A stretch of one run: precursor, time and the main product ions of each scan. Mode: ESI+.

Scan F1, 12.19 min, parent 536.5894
over 33%: 147.1322 / 266.0888 / 281.1833 / 494.7692 / 503.3516 / 534.8217
8 to 33%: 122.1548 / 173.8233 / 221.1877 / 227.0591 / 282.1869 / 299.2032 / 321.0352 / 342.1807 / 387.8661 / 402.1649 / 410.4028 / 427.4873 / 435.4516 / 464.7334 / 482.9899 / 495.7854 / 504.3391 / 519.3916 / 520.8257 / 521.3923 / 533.7911 / 536.5956

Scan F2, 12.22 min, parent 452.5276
over 33%: 149.1000 / 239.1613 / 240.2709 / 299.2666 / 301.3088 / 379.6914 / 385.3643 / 385.4073 / 386.4084 / 394.3997 / 443.2453 / 449.5038 / 450.4624 / 450.9527

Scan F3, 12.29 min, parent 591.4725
over 33%: 80.9783 / 94.1140 / 135.1756 / 146.8417 / 165.1744 / 166.1737 / 171.1479 / 173.1584 / 181.1689 / 184.9763 / 191.7698 / 227.0617 / 230.2244 / 250.0378 / 250.9988 / 254.1880 / 389.0336 / 421.3800 / 433.9678 / 490.8994 / 525.5407 / 525.6689 / 526.5360 / 534.8547 / 538.8409 / 589.6510 / 589.7343 / 589.7920

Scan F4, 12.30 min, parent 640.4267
over 33%: 108.1351 / 122.1541 / 130.0475 / 149.1789 / 227.0580 / 228.0638 / 231.1406 / 253.0024 / 261.2540 / 262.2654 / 301.3205 / 379.3643 / 476.4430 / 478.7619 / 538.5544 / 554.1002 / 569.5896 / 571.6066 / 573.6086 / 590.8289 / 591.7486 / 593.7164 / 594.8957 / 609.5909 / 629.5724 / 636.8236 / 637.7060 / 637.7821

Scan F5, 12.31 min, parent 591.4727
over 33%: 174.1606 / 184.9837 / 227.0739 / 252.9956 / 425.3769 / 525.5428 / 544.6248 / 547.5696 / 554.8188 / 589.6841 / 589.7573 / 589.8045
8 to 33%: 173.1546 / 177.2109 / 198.1931 / 203.1990 / 210.2342 / 219.0212 / 220.2101 / 276.3477 / 280.3299 / 389.0327 / 488.9527 / 498.4984 / 529.5112 / 538.8468 / 539.8732 / 588.6839

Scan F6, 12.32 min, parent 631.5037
over 33%: 159.0419 / 227.0625 / 363.1032
8 to 33%: 228.0661 / 280.3366 / 293.1049 / 319.3808 / 343.3969 / 360.3987 / 360.4441 / 431.1219 / 432.1236 / 466.7599 / 496.0790 / 499.1530 / 504.5528 / 525.5378 / 527.5066 / 567.1722 / 569.7545 / 585.6497 / 587.5928 / 595.6453 / 628.6805 / 629.6436 / 629.7139 / 629.7646 / 629.8017

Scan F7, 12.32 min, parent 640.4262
over 33%: 108.1326 / 136.1788 / 153.1973 / 164.8386 / 198.0698 / 227.0656 / 229.0564 / 261.3148 / 283.2809 / 301.3224 / 333.3631 / 363.1080 / 369.2583 / 393.3888 / 425.3893 / 437.1010 / 439.3681 / 453.4923 / 505.2104 / 569.5892 / 570.5721 / 570.6136 / 571.1572 / 605.6619 / 623.7809 / 637.5679 / 637.7229 / 637.9946

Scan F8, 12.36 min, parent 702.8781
over 33%: 159.0433 / 227.0652 / 431.1281
8 to 33%: 205.9464 / 225.2368 / 228.0722 / 321.3267 / 363.1078 / 432.1310 / 495.5185 / 499.1533 / 551.5966 / 567.1797 / 635.2100
up to 8%: 91.0210 / 189.1778 / 266.0909 / 303.3603 / 319.0184 / 438.3684 / 439.4528 / 441.1739 / 568.1789 / 578.8691 / 631.7294 / 632.7255 / 637.6677 / 702.8731

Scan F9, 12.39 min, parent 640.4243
over 33%: 130.0470 / 159.0379 / 227.0586 / 244.0647 / 266.0940 / 358.9688 / 438.3767 / 501.4645 / 569.5887 / 569.6436 / 595.7539 / 596.2788 / 637.7702 / 637.8295
8 to 33%: 94.1095 / 108.1327 / 122.1538 / 246.1030 / 259.2504 / 287.2796 / 307.0404 / 410.2372 / 500.1324 / 513.5193 / 570.6023 / 582.9084 / 594.1418 / 638.7894

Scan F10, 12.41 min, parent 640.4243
over 33%: 108.1354 / 111.0908 / 122.1537 / 172.1526 / 199.0501 / 227.0619 / 244.2488 / 258.2773 / 261.2548 / 266.0865 / 267.0789 / 275.2975 / 287.2765 / 370.1818 / 375.3822 / 408.1669 / 475.5801 / 507.0068 / 508.6173 / 509.1742 / 569.5859 / 571.7238 / 575.6624 / 577.1680 / 593.8444 / 637.7624 / 638.6362 / 638.8044

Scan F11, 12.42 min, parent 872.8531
over 33%: 227.0593 / 431.1212
8 to 33%: 137.1319 / 159.0413 / 271.0988 / 295.0761 / 305.1181 / 337.3013 / 363.1006 / 364.1053 / 393.0857 / 402.1203 / 435.1726 / 458.5051 / 459.4732 / 470.1587 / 499.1360 / 507.6121 / 515.5007 / 567.1638 / 584.8167 / 606.1864 / 606.2208 / 635.1816 / 703.1978 / 742.2336 / 819.9540 / 837.9514

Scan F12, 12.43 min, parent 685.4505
over 33%: 683.7589
8 to 33%: 159.0377 / 227.0610
up to 8%: 159.1460 / 257.1001 / 312.3362 / 353.2419 / 354.7402 / 361.4041 / 368.4050 / 381.3867 / 392.7824 / 401.3405 / 431.1211 / 431.1641 / 439.4253 / 470.1534 / 485.1814 / 489.0215 / 508.2021 / 558.8096 / 604.7925 / 612.6708 / 613.7012 / 641.6698 / 674.2620 / 683.4583 / 683.9344

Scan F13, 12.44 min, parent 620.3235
over 33%: 315.2061 / 316.2141 / 317.2068 / 333.2256 / 521.4705 / 523.4716 / 577.5624
8 to 33%: 159.0340 / 299.1596 / 334.2310 / 335.2279 / 336.2290 / 522.4785 / 577.6294 / 578.5588 / 579.5654 / 580.5583
up to 8%: 108.0170 / 130.0483 / 198.1010 / 318.2039 / 343.2422 / 431.1145 / 553.7386 / 561.5645 / 563.5585 / 564.5059 / 585.8256

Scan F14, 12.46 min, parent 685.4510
over 33%: 683.7602
8 to 33%: 227.0582 / 431.1207 / 431.9829 / 499.1547 / 614.6384
up to 8%: 122.1569 / 133.1486 / 159.0371 / 187.1714 / 189.1731 / 217.0255 / 231.0374 / 271.1960 / 271.2189 / 285.3585 / 287.2786 / 295.0985 / 363.0992 / 460.5215 / 504.0726 / 518.6514 / 566.3312 / 572.0020 / 597.6219 / 598.5128 / 642.8654 / 651.7188

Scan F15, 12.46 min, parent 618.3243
over 33%: 315.2070 / 521.4739 / 577.5627
8 to 33%: 316.2155 / 317.2023 / 333.2238 / 335.2218 / 522.4792 / 523.4753 / 524.4742 / 578.5670 / 579.5610 / 584.6552 / 615.7607
up to 8%: 192.2329 / 217.0284 / 259.1169 / 297.2564 / 299.1641 / 302.1776 / 312.0935 / 431.1227 / 481.4918 / 492.7838 / 520.0781 / 562.5261 / 580.5638 / 614.6335

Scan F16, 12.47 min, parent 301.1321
over 33%: 81.9305 / 184.9734 / 185.9777 / 189.2197 / 242.0220 / 251.1025 / 283.3175 / 299.2790 / 299.3624

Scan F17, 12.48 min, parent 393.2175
over 33%: 159.0354 / 227.0574 / 287.2852 / 325.3529 / 327.3309 / 328.2932 / 362.8548 / 366.9428 / 391.3897 / 391.4482

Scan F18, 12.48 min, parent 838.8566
over 33%: 227.0596 / 431.1180 / 567.1637 / 703.1995
8 to 33%: 108.1307 / 130.0484 / 159.0402 / 198.9929 / 221.2395 / 225.9637 / 228.0617 / 266.0862 / 295.0768 / 301.1249 / 363.0920 / 399.9576 / 499.1338 / 612.7001 / 635.1772 / 705.1905 / 724.3019 / 771.2250 / 771.8486 / 772.8561 / 836.8297
up to 8%: 117.1421 / 173.1536 / 583.7042

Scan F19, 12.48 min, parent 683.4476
over 33%: 159.0431 / 227.0587 / 281.9920 / 322.0133 / 363.0946 / 431.1091 / 487.1433 / 494.7345 / 522.8555 / 538.1470 / 590.1070 / 605.7620 / 613.6315 / 615.6060 / 628.9346 / 635.1674 / 666.2935 / 668.6801 / 680.6609
8 to 33%: 159.0857 / 295.0745 / 418.9782 / 429.4955 / 455.3453 / 545.1895 / 558.8234 / 644.6331 / 681.7283

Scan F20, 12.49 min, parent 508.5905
over 33%: 129.1159 / 130.0882 / 159.0405 / 171.1346 / 200.1572 / 219.0449 / 237.0215 / 244.0547 / 259.2373 / 288.2815 / 301.3129 / 308.8697 / 327.3165 / 363.1013 / 425.3345 / 437.4410 / 438.4541 / 439.4626 / 440.0304 / 441.4890 / 441.5183 / 447.0909 / 451.1664 / 464.7404 / 466.7668 / 496.4940 / 506.8002 / 506.8653

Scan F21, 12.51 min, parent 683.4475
over 33%: 150.1610 / 189.0596 / 227.0030 / 266.0228 / 270.0670 / 277.2320 / 280.2616 / 284.9812 / 295.0007 / 366.8897 / 375.3295 / 425.3604 / 429.3931 / 431.0222 / 494.4085 / 494.6830 / 499.0108 / 545.5894 / 601.3840 / 613.4913 / 614.4747 / 614.5143 / 639.6777 / 680.8154 / 681.1167 / 681.4633 / 681.6691 / 681.9066

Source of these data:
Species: Cyanobacteria
MS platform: maXis
Preparation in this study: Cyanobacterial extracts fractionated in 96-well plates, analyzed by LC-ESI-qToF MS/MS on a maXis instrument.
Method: LC-ESI-qToF MS/MS, maXis
Study: Cyanobacteria
Repository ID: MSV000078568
